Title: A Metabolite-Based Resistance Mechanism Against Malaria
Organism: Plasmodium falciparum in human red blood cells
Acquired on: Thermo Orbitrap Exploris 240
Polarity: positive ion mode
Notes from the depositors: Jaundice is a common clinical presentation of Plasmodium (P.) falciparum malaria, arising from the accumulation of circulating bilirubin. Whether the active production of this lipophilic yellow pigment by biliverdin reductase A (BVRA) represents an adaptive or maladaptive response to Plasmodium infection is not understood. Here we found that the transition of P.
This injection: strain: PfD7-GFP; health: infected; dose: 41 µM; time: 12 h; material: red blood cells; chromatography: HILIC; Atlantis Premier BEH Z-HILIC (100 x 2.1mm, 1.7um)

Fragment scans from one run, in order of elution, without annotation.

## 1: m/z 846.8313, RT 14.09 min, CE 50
**abundant [>20%]** 402.2603 406.9865 430.1164 444.2055 444.6275 461.1396 536.2704 538.1006 554.9066 601.2020 611.3059 630.4180 706.6047 730.0973 730.2692 750.9984 764.1431 828.7721

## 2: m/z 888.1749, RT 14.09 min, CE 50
**abundant [>20%]** 110.0712 132.1452 387.0167 542.0430

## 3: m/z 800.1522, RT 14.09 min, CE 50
**abundant [>20%]** 531.5661 751.5397

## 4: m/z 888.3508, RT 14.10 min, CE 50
**abundant [>20%]** 110.0713 120.0812 298.8701 799.2144

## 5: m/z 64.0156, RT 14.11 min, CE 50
**abundant [>20%]** 45.6020 49.5017

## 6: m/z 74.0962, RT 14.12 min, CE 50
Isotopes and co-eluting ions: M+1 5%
**abundant [>20%]** 74.0964
**less abundant [5-20%]** 46.0651

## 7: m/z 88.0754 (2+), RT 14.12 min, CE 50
**abundant [>20%]** 70.0651 88.0755
**less abundant [5-20%]** 43.0177 43.0844 71.0493 81.3359 91.6773 175.2342 175.2551

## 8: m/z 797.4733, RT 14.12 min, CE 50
**abundant [>20%]** 498.2801 553.3079 607.6671 654.3545 767.4409

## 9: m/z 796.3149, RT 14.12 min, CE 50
**abundant [>20%]** 425.4820 696.1643 752.9225

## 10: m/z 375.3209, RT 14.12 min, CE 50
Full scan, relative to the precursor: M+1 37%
**abundant [>20%]** 51.0147 58.7727 69.6446 70.7596 114.4684 281.5294 312.1443

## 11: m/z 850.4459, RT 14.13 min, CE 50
**abundant [>20%]** 427.2977

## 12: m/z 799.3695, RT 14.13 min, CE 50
**abundant [>20%]** 767.4132 772.4280

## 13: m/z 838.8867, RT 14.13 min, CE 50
**abundant [>20%]** 110.0715 153.1621 243.2216 561.7307 722.1417

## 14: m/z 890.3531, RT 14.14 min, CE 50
**abundant [>20%]** 412.2199 466.2739 491.4902 497.2166 524.2518 553.3106 554.2794 654.3586 658.3774 702.3856 767.4444 768.4447 772.4346 820.4909 833.9410 866.5227 883.8792

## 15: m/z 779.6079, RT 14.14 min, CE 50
**abundant [>20%]** 84.0444 84.0807 86.0966 213.8311 661.1095

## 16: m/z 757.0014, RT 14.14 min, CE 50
**abundant [>20%]** 509.2587 700.0116

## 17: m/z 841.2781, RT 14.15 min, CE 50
**abundant [>20%]** 441.1952 467.1876 484.2874 553.3057 621.3447 637.3134 654.3615 655.3623 693.3906 708.3591 767.4342 768.4453 772.4236 772.9258 807.4255 808.4382 813.4285 820.4886

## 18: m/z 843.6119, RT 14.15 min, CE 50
**abundant [>20%]** 498.7650 654.3595 839.4980

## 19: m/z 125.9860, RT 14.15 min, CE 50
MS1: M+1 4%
**abundant [>20%]** 70.9515 92.9582 108.0449

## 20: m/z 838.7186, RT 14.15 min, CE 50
**abundant [>20%]** 110.0715 129.1013 215.7991 300.0726

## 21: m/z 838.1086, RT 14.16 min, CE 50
**abundant [>20%]** 96.6924 110.2204 153.0499 205.7001 228.4280 470.6956 804.2133

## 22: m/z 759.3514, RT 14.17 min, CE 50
**abundant [>20%]** 518.2867 748.5078

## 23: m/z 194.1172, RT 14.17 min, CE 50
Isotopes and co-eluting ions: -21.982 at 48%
**abundant [>20%]** 58.0652 107.0493 135.0442 194.1174
**less abundant [5-20%]** 52.9699

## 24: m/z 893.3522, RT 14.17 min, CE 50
**abundant [>20%]** 767.4464

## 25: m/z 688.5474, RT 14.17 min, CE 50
**abundant [>20%]** 84.0810 86.0965 110.0715 120.0810 129.1024 342.3959 637.1601

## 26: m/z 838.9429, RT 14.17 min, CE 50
**abundant [>20%]** 100.9870 110.0712 120.0799 129.1017 163.1293

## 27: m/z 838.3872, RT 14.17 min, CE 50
**abundant [>20%]** 108.8445 123.0577 201.1798 563.5362

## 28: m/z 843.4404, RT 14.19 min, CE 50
**abundant [>20%]** 843.6738 1054.5942 2073.0642 2208.1223 5789.3047

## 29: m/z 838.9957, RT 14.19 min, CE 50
**abundant [>20%]** 94.0444 110.0716 120.0807 229.0408 358.0115 599.4553

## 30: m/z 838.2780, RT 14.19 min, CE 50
**abundant [>20%]** 98.3880 110.0720 119.7707 146.9792 228.4313 229.4022 602.9984
